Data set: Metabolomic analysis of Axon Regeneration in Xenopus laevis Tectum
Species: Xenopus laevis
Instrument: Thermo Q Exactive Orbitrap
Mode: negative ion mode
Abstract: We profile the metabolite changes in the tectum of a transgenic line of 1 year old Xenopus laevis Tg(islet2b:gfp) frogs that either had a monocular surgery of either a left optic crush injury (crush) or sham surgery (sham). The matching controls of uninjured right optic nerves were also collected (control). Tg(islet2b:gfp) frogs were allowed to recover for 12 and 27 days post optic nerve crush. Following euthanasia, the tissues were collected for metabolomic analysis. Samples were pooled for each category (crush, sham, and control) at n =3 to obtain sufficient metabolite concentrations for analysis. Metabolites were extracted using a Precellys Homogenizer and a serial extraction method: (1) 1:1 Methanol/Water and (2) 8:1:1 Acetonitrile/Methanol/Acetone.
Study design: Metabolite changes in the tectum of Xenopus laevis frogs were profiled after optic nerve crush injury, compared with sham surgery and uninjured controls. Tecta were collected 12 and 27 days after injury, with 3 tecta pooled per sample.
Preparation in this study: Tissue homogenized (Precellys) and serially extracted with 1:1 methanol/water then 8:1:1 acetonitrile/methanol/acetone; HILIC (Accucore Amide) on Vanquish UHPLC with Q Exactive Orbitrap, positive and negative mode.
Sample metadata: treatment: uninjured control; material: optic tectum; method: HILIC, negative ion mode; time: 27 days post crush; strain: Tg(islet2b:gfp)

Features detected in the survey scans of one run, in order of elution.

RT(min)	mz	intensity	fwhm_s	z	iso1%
12.05	107.9927	8.7e3	5	-	-
12.05	194.9148	3.9e3	16	-	-
12.05	186.8830	3.4e3	9	-	-
12.05	196.9466	3.3e3	8	-	-
12.05	218.9595	3.1e3	6	-	-
12.07	235.0836	3.8e4	22	-	-
12.09	187.8605	3.0e4	6	-	-
12.09	87.7148	1.9e3	15	-	-
12.10	158.8460	2.6e4	10	-	-
12.12	191.8547	3.3e3	10	-	-
12.12	248.8871	2.0e3	13	-	-
12.12	174.8643	1.6e3	17	-	-
12.17	170.8702	1.7e4	13	-	-
12.17	204.9437	1.0e4	15	-	-
12.24	187.8608	9.2e3	7	-	-
12.24	107.9926	2.8e3	4	-	-
12.26	134.8639	4.4e4	4	-	-
12.26	92.0058	3.3e4	6	-	-
12.26	134.8650	2.9e4	4	-	-
12.26	94.9894	9.7e3	7	-	-
12.26	194.9148	8.7e3	6	-	-
12.26	135.9700	4.4e3	5	-	-
12.26	157.8715	2.6e3	14	-	-
12.26	90.9999	2.3e3	7	-	-
12.30	190.9280	3.3e4	5	-	-
12.30	88.0028	2.8e3	9	-	-
12.30	305.9636	1.9e3	7	-	-
12.31	158.8460	4.2e4	5	-	-
12.31	189.8576	3.8e4	3	-	-
12.31	136.8622	3.2e4	3	-	-
12.31	119.0339	1.8e4	8	-	-
12.31	286.0813	1.8e4	4	-	-
12.31	127.0003	1.5e4	5	-	-
12.31	257.0531	1.3e4	16	-	-
12.31	136.8610	1.0e4	5	-	-
12.31	186.1032	8.4e3	4	-	-
12.31	167.9310	3.9e3	18	-	-
12.31	196.9120	3.8e3	8	-	-
12.31	87.7129	2.1e3	15	-	-
12.37	158.9903	9.6e3	42	-	-
12.37	164.9266	6.8e3	19	-	-
12.43	166.9149	3.4e3	14	-	-
12.43	190.8941	3.1e3	18	-	-
12.43	116.9275	2.4e3	9	-	-
12.43	230.0073	2.0e3	8	-	-
12.43	240.0047	2.0e3	8	-	-
12.45	188.8970	6.4e3	7	-	-
12.47	82.9707	3.8e4	4	-	-
12.47	128.9586	2.8e4	5	-	-
12.47	102.9557	2.2e4	5	-	-
12.47	107.9927	1.3e4	6	-	-
12.47	94.9893	1.0e4	7	-	-
12.47	92.9268	8.1e3	5	-	-
12.47	94.9239	7.2e3	5	-	-
12.47	137.0082	6.4e3	16	-	-
12.47	206.9442	5.6e3	19	-	-
12.47	160.8375	5.2e3	16	-	-
12.47	259.0501	4.5e3	25	-	-
12.47	174.8643	3.6e3	19	-	-
12.47	96.9864	3.6e3	7	-	-
12.47	88.0028	3.1e3	8	-	-
12.47	164.8993	2.5e3	7	-	-
12.47	174.0941	2.4e3	10	-	-
12.47	204.7912	2.0e3	19	-	-
12.47	300.0942	1.8e3	12	-	-
12.47	277.1310	1.7e3	17	-	-
12.47	246.1249	1.6e3	8	-	-
12.50	204.9438	3.1e4	6	-	-
12.50	166.8325	3.1e4	10	-	-
12.50	172.8672	2.7e4	5	-	-
12.50	127.0003	2.7e4	4	-	-
12.50	201.8017	2.4e4	7	-	-
12.50	180.8991	2.4e4	6	-	-
12.50	163.8388	2.4e4	6	-	-
12.50	248.9606	2.2e4	4	-	-
12.50	174.9555	2.2e4	5	-	-
12.50	119.0339	2.1e4	6	-	-
12.50	136.8610	1.8e4	6	-	-
12.50	184.8860	1.7e4	6	-	-
12.50	189.9311	1.6e4	6	-	-
12.50	209.0678	1.3e4	9	-	-
12.50	186.8830	1.3e4	6	-	-
12.50	194.9883	1.1e4	4	-	-
12.50	188.9712	1.1e4	6	-	-
12.50	194.9149	1.1e4	6	-	-
12.50	258.9161	1.1e4	6	-	-
12.50	262.9764	1.1e4	4	-	-
12.50	203.9469	9.1e3	17	-	-
12.50	182.8961	8.5e3	6	-	-
12.50	126.8800	8.0e3	6	-	-
12.50	316.9482	7.9e3	10	-	-
12.50	165.8358	7.6e3	7	-	-
12.50	128.8771	7.6e3	8	-	-
12.50	248.8871	7.6e3	9	-	-
12.50	146.9378	7.3e3	18	-	-
12.50	192.9284	7.3e3	15	-	-
12.50	218.9596	7.3e3	20	-	-
12.50	138.8592	7.0e3	9	-	-
12.50	129.9748	6.1e3	12	-	-
12.50	196.9466	5.7e3	13	-	-
12.50	242.9436	5.7e3	19	-	-
12.50	171.8704	4.8e3	8	-	-
12.50	105.0174	4.8e3	6	-	-
12.50	173.0844	4.5e3	18	-	-
12.50	298.0968	4.0e3	17	-	-
12.50	150.9407	4.0e3	18	-	-
12.50	130.9557	3.9e3	9	-	-
12.50	307.9610	3.9e3	8	-	-
12.50	332.9225	3.4e3	9	-	-
12.50	384.9359	3.0e3	36	-	-
12.50	188.9326	2.8e3	20	-	-
12.50	206.7890	2.7e3	15	-	-
12.50	193.9180	2.6e3	16	-	-
12.50	182.0220	2.5e3	12	-	-
12.50	210.8236	2.5e3	13	-	-
12.50	96.9589	2.3e3	15	-	-
12.50	68.9944	2.1e3	6	-	-
12.52	168.9120	2.3e3	18	-	-
12.57	189.8574	2.7e4	6	-	-
12.57	190.9279	1.7e4	3	-	-
12.59	180.9725	2.4e4	7	-	-
12.59	82.9707	2.1e4	4	-	-
12.59	102.9557	1.2e4	5	-	-
12.59	119.0340	1.0e4	7	-	-
12.59	789.4367	1.9e3	15	-	-
12.61	330.9640	5.6e3	12	-	-
12.61	136.9089	4.2e3	7	-	-
12.61	231.9316	2.7e3	7	-	-
12.61	87.7137	2.6e3	8	-	-
12.61	118.9297	2.5e3	27	-	-
12.61	91.8758	1.7e3	16	-	-
12.64	190.9280	3.7e4	5	-	-
12.64	170.8702	3.5e4	7	-	-
12.64	166.8325	3.3e4	6	-	-
12.64	193.8151	3.1e4	8	-	-
12.64	163.8388	2.7e4	6	-	-
12.64	221.8522	2.5e4	4	-	-
12.64	172.8673	2.4e4	6	-	-
12.64	180.8991	2.3e4	5	-	-
12.64	128.9586	2.0e4	5	-	-
12.64	127.0003	1.9e4	6	-	-
12.64	174.9555	1.7e4	7	-	-
12.64	209.0678	1.7e4	6	-	-
12.64	189.9311	1.5e4	7	-	-
12.64	159.8444	1.3e4	5	-	-
12.64	191.8547	1.2e4	6	-	-
12.64	196.8110	1.1e4	6	-	-
12.64	203.9469	9.9e3	6	-	-
12.64	135.9701	9.1e3	7	-	-
12.64	92.9268	8.8e3	8	-	-
12.64	219.0966	8.5e3	14	-	-
12.64	123.9011	7.9e3	5	-	-
12.64	169.8733	7.8e3	5	-	-
12.64	179.9022	7.3e3	7	-	-
12.64	211.0649	6.3e3	16	-	-
12.64	104.9528	4.6e3	5	-	-
12.64	236.0960	4.4e3	5	-	-
12.64	305.9636	4.2e3	7	-	-
12.64	307.9612	4.2e3	16	-	-
12.64	270.0655	3.7e3	20	-	-
12.64	125.8993	3.7e3	7	-	-
12.64	238.9317	3.6e3	26	-	-
12.64	188.8609	3.4e3	13	-	-
12.64	382.1639	3.3e3	6	-	-
12.64	250.1118	3.3e3	6	-	-
12.64	247.8903	3.3e3	5	-	-
12.64	125.8982	3.1e3	5	-	-
12.64	87.7159	2.9e3	10	-	-
12.64	156.0559	2.8e3	5	-	-
12.64	260.1407	2.8e3	13	-	-
12.64	183.8478	2.6e3	14	-	-
12.64	192.0509	2.3e3	17	-	-
12.64	87.7144	2.1e3	9	-	-
12.64	287.0847	2.1e3	34	-	-
12.64	635.2707	1.8e3	9	-	-
12.64	202.8021	1.6e3	17	-	-
12.64	87.7136	1.6e3	31	-	-
12.70	188.8970	7.3e3	7	-	-
12.70	166.9148	4.0e3	4	-	-
12.70	167.9310	2.7e3	14	-	-
12.70	413.6505	1.7e3	10	-	-
12.75	170.8702	4.0e4	7	-	-
12.75	190.9280	3.5e4	8	-	-
12.75	127.0003	3.4e4	5	-	-
12.75	128.9586	3.4e4	4	-	-
12.75	204.9438	3.1e4	6	-	-
12.75	180.8991	2.8e4	6	-	-
12.75	248.9606	2.6e4	7	-	-
12.75	172.8672	2.6e4	6	-	-
12.75	136.8610	2.4e4	7	-	-
12.75	184.8860	2.0e4	6	-	-
12.75	119.0339	1.9e4	6	-	-
12.75	189.9311	1.8e4	6	-	-
12.75	159.8444	1.8e4	6	-	-
12.75	209.8335	1.8e4	4	-	-
12.75	223.8493	1.7e4	5	-	-
12.75	174.9554	1.6e4	5	-	-
12.75	155.8733	1.5e4	6	-	-
12.75	381.1605	1.5e4	14	-	-
12.75	138.8592	1.4e4	6	-	-
